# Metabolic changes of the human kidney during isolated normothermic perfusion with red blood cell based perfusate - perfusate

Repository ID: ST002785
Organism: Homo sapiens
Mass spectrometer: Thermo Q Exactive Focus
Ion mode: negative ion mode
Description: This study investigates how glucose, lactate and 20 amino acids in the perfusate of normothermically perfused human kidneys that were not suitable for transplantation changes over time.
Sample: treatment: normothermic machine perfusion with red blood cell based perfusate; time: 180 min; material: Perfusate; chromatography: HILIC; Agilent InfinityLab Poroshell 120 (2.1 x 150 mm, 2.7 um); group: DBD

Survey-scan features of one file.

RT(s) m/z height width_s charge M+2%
584 135.029 1.1e5 3 - -
584 209.004 3.3e4 21 - -
585 173.056 4.4e4 14 - -
585 119.000 4.2e4 6 - -
586 347.996 2.8e4 13 - -
587 140.972 3.4e4 10 - -
587 157.976 5.0e4 113 - -
587 346.992 2.2e5 16 - -
587 332.047 3.1e4 54 - -
589 143.991 4.5e4 35 - -
590 148.970 2.9e4 54 - -
590 213.012 5.3e4 25 - -
590 158.989 4.1e4 65 - -
591 232.979 7.5e4 82 - -
592 101.981 5.5e4 30 - -
592 173.957 4.1e4 95 - -
592 141.061 3.4e4 6 - -
592 154.947 5.6e4 76 - -
592 220.971 6.7e4 98 - -
593 180.077 2.8e4 73 - -
593 224.096 7.0e4 156 - -
594 144.975 3.6e4 29 - -
594 222.968 3.0e4 68 - -
595 141.063 2.9e4 3 - -
595 428.102 1.5e5 107 - -
596 120.012 6.3e4 25 - -
597 223.020 1.6e5 35 - -
597 217.003 1.0e5 51 - -
599 181.009 7.5e4 70 - -
599 450.084 5.3e4 43 - -
599 119.069 4.7e4 4 - -
600 149.045 7.4e4 44 - -
600 119.070 4.1e4 8 - -
600 187.072 1.1e5 40 - -
600 147.049 1.1e5 79 - -
600 201.025 1.1e5 54 - -
600 189.997 8.7e4 21 - -
601 392.042 3.0e4 64 - -
602 145.098 1.2e5 145 - -
602 119.000 4.5e4 8 - -
602 220.007 3.4e4 44 - -
602 140.973 3.1e4 6 - -
604 235.973 2.3e5 69 - -
605 245.043 3.9e4 12 - -
605 124.025 3.6e4 21 - -
607 240.080 3.4e4 16 - -
608 236.971 1.4e5 72 - -
609 180.059 3.1e4 24 - -
609 116.035 6.2e4 74 - -
610 123.988 8.3e4 137 - -
610 96.986 4.8e4 17 - -
612 122.032 3.5e4 7 - -
614 187.097 1.1e5 21 - -
614 119.001 3.4e4 7 - -
614 248.989 4.0e4 52 - -
614 171.066 1.7e5 35 1 -
615 96.986 4.4e4 17 - -
616 118.927 2.9e4 2 - -
616 122.032 3.5e4 2 - -
619 216.854 3.6e4 2 - -
619 154.965 1.8e5 13 - -
619 125.900 3.2e4 11 - -
620 122.033 3.9e4 4 - -
620 118.927 3.2e4 7 - -
622 158.046 1.6e5 36 1 -
622 172.061 3.4e4 62 - -
622 119.070 4.1e4 5 - -
622 122.032 4.8e4 2 - -
622 127.076 3.1e4 41 - -
623 144.030 5.8e4 44 - -
623 72.993 3.0e4 43 - -
624 187.965 1.4e5 14 - -
624 160.061 7.1e4 100 - -
624 201.113 4.0e4 20 - -
624 125.900 3.1e4 6 - -
624 128.035 2.4e5 55 - -
624 170.043 2.2e5 13 - -
624 368.081 1.7e5 128 - -
624 158.046 1.4e5 26 - -
624 364.019 4.8e4 10 - -
624 157.970 4.7e4 17 - -
624 375.126 1.3e5 14 1 -
624 200.054 8.1e4 14 - -
624 298.114 4.1e4 18 - -
625 89.044 1.9e5 13 1 -
625 118.927 3.1e4 5 - -
625 132.923 9.6e4 16 - -
625 186.077 9.3e4 54 - -
625 304.078 7.0e4 124 - -
625 264.001 3.5e4 15 - -
625 100.933 3.3e4 14 - -
625 237.061 2.9e4 19 - -
626 174.012 1.6e5 29 - -
626 184.028 9.4e4 13 - -
626 214.039 4.7e4 14 - -
626 244.055 4.2e4 16 - -
626 308.098 3.9e4 19 - -
626 249.986 3.8e4 39 - -
626 160.081 3.8e4 17 - -
626 259.091 7.5e4 10 - -
